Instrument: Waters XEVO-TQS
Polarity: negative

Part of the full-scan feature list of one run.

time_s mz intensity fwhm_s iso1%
514 449.163 5.4e7 65 -
514 449.227 5.3e7 59 -
514 449.291 5.2e7 55 -
514 449.419 5.0e7 49 -
514 449.355 4.9e7 55 -
514 448.907 4.7e7 61 -
514 449.483 4.2e7 51 -
514 449.547 3.8e7 51 -
514 449.611 3.0e7 47 -
514 157.760 1.8e7 157 -
514 449.867 1.8e7 55 -
520 448.843 4.0e7 61 -
520 170.247 2.2e7 63 -
520 450.507 1.9e7 51 -
522 450.315 1.8e7 49 -
524 296.585 2.1e7 45 -
524 312.977 2.0e7 55 -
524 313.105 1.9e7 57 -
524 449.803 1.8e7 49 -
524 450.187 1.8e7 47 -
524 450.251 1.8e7 49 -
524 327.384 1.8e7 47 -
526 325.207 1.3e8 55 -
526 325.015 1.3e8 53 -
528 169.351 1.3e8 120 -
528 213.151 6.4e7 71 -
530 170.119 2.2e7 65 -
532 212.895 7.2e7 71 -
532 169.927 2.6e7 61 -
532 170.055 2.4e7 69 -
532 449.739 1.8e7 55 -
534 212.767 6.5e7 71 -
534 212.639 5.2e7 69 -
534 312.145 3.8e7 47 -
534 169.607 2.3e7 65 -
534 170.183 2.2e7 63 -
534 327.000 1.8e7 45 -
536 311.248 1.3e8 51 -
536 311.312 1.3e8 51 -
536 311.376 1.3e8 49 -
536 325.207 1.3e8 55 -
536 325.143 1.3e8 55 -
536 325.079 1.3e8 53 -
536 325.399 1.3e8 53 -
536 325.271 1.3e8 55 -
536 311.440 1.3e8 47 -
536 310.864 1.3e8 49 -
536 310.992 1.3e8 51 -
536 310.928 1.3e8 51 -
536 311.056 1.3e8 51 -
536 311.184 1.3e8 51 -
536 324.823 1.3e8 49 -
536 324.759 1.3e8 49 -
536 324.887 1.3e8 53 -
536 310.800 1.3e8 49 -
536 325.527 1.3e8 47 -
536 311.504 1.3e8 45 -
536 324.695 1.2e8 47 -
536 339.165 1.2e8 47 -
536 310.736 1.2e8 49 -
536 339.101 1.2e8 45 -
536 339.229 1.2e8 45 -
536 339.293 1.2e8 47 -
536 339.037 1.2e8 47 -
536 338.973 1.1e8 45 -
536 339.357 1.0e8 47 -
536 310.672 1.0e8 47 -
536 338.909 1.0e8 47 -
536 325.591 9.9e7 45 -
536 338.845 9.9e7 47 -
536 339.485 8.9e7 47 -
536 311.568 7.3e7 47 -
536 297.226 7.1e7 45 -
536 297.098 7.0e7 45 -
536 297.162 7.0e7 47 -
536 325.655 7.0e7 43 -
536 324.630 7.0e7 49 -
536 297.034 6.9e7 45 -
536 296.906 6.9e7 45 -
536 310.608 6.7e7 47 -
536 339.549 6.6e7 47 -
536 296.970 6.4e7 45 -
536 297.290 6.2e7 45 -
536 297.354 6.1e7 47 -
536 169.479 5.7e7 61 -
536 296.841 5.6e7 51 -
536 296.777 5.5e7 45 -
536 311.632 5.3e7 45 -
536 325.719 5.3e7 45 -
536 326.359 5.2e7 43 -
536 296.713 5.1e7 47 -
536 326.167 5.1e7 47 -
536 326.039 5.1e7 49 -
536 325.975 5.0e7 47 -
536 326.295 5.0e7 47 -
536 326.231 4.9e7 45 -
536 297.418 4.9e7 47 -
536 326.103 4.8e7 47 -
536 62.083 4.6e7 49 -
536 312.081 4.5e7 47 -
